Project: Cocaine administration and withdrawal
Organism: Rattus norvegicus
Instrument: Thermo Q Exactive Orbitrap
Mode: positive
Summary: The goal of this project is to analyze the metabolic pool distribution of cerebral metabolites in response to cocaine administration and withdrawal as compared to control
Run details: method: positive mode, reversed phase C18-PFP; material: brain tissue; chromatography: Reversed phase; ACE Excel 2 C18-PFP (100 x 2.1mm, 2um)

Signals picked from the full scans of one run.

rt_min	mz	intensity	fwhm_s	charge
1.70	100.2	6.9e4	2	-
1.70	366.1	1.0e5	2	1
1.70	413.1	7.5e4	2	1
1.70	150.1	4.6e4	3	-
1.71	133.1	7.9e4	3	-
1.71	83.0	3.0e4	2	-
1.72	269.0	6.1e4	3	-
1.72	485.4	3.1e4	2	1
1.72	192.1	2.6e4	3	-
1.72	384.9	3.6e4	2	-
1.72	165.0	3.1e4	19	-
1.74	519.9	3.1e4	3	-
1.75	282.9	7.8e4	2	1
1.75	216.1	6.8e4	3	-
1.75	301.0	4.7e4	2	-
1.75	346.1	4.2e4	9	-
1.75	265.7	3.7e4	2	-
1.76	201.0	7.3e4	3	-
1.76	220.1	5.9e4	3	-
1.76	250.1	5.8e4	3	-
1.76	184.1	5.5e4	3	-
1.76	204.1	4.4e4	5	-
1.76	202.0	4.2e4	20	-
1.76	228.1	3.2e4	2	-
1.76	358.0	2.8e4	2	-
1.77	243.0	2.5e4	2	-
1.77	177.1	2.3e4	7	-
1.78	290.1	9.3e4	2	1
1.78	105.2	3.8e4	4	-
1.78	222.2	3.4e4	7	-
1.78	178.1	2.7e4	3	-
1.79	333.1	3.2e4	2	-
1.81	385.0	7.9e4	2	-
1.81	251.2	7.6e4	2	1
1.81	185.2	6.7e4	6	-
1.81	257.1	8.7e4	2	-
1.81	161.2	3.3e4	7	-
1.82	239.1	8.8e4	2	1
1.82	218.1	4.0e4	4	-
1.82	522.1	2.4e4	3	-
1.83	586.6	8.1e4	2	1
1.83	532.8	6.7e4	2	1
1.83	452.1	4.0e4	2	-
1.83	128.3	6.8e4	2	-
1.83	234.0	6.7e4	3	-
1.83	144.2	6.6e4	2	-
1.83	305.0	3.0e4	3	-
1.83	308.0	2.4e4	4	-
1.83	310.3	2.3e4	5	-
1.84	340.0	6.0e4	1	-
1.84	342.0	5.3e4	2	1
1.84	287.0	4.3e4	2	-
1.84	171.1	4.0e4	20	-
1.84	344.1	3.0e4	3	-
1.85	243.4	8.5e4	2	-
1.85	338.1	7.3e4	2	-
1.85	259.1	3.3e4	2	-
1.85	302.2	2.9e4	3	-
1.85	406.4	2.4e4	5	1
1.86	226.0	8.5e4	3	-
1.86	83.0	2.8e4	4	-
1.86	381.7	2.4e4	2	-
1.86	120.2	1.0e5	2	-
1.86	333.8	4.2e4	2	1
1.86	264.2	3.6e4	2	-
1.86	279.0	3.4e4	3	-
1.86	440.8	3.1e4	2	-
1.86	411.8	2.8e4	2	-
1.86	713.7	2.8e4	1	1
1.86	265.0	2.7e4	3	-
1.86	309.4	2.6e4	5	-
1.87	277.1	1.0e5	2	1
1.87	246.2	5.9e4	2	-
1.87	100.2	5.5e4	4	-
1.87	296.9	2.7e4	3	-
1.88	362.9	6.2e4	3	-
1.88	251.2	2.5e4	3	-
1.88	221.1	4.0e4	3	-
1.89	404.2	6.2e4	4	1
1.89	682.0	6.0e4	3	1
1.89	203.1	5.4e4	3	-
1.89	250.2	2.9e4	10	-
1.89	260.0	2.8e4	2	1
1.91	455.5	7.3e4	2	-
1.91	160.1	4.0e4	3	-
1.91	436.1	3.8e4	2	-
1.91	418.1	9.2e4	2	1
1.91	478.8	4.7e4	2	-
1.91	385.4	2.4e4	4	-
1.91	607.0	2.4e4	2	-
1.92	352.1	9.9e4	6	-
1.92	384.9	6.6e4	2	-
1.92	856.2	2.5e4	2	1
1.93	257.1	1.0e5	2	-
1.93	551.0	9.1e4	2	1
1.93	462.6	2.6e4	2	-
1.93	194.1	5.1e4	2	-
1.94	503.9	6.0e4	2	1
1.94	343.1	5.1e4	2	-
1.94	449.1	2.8e4	2	-
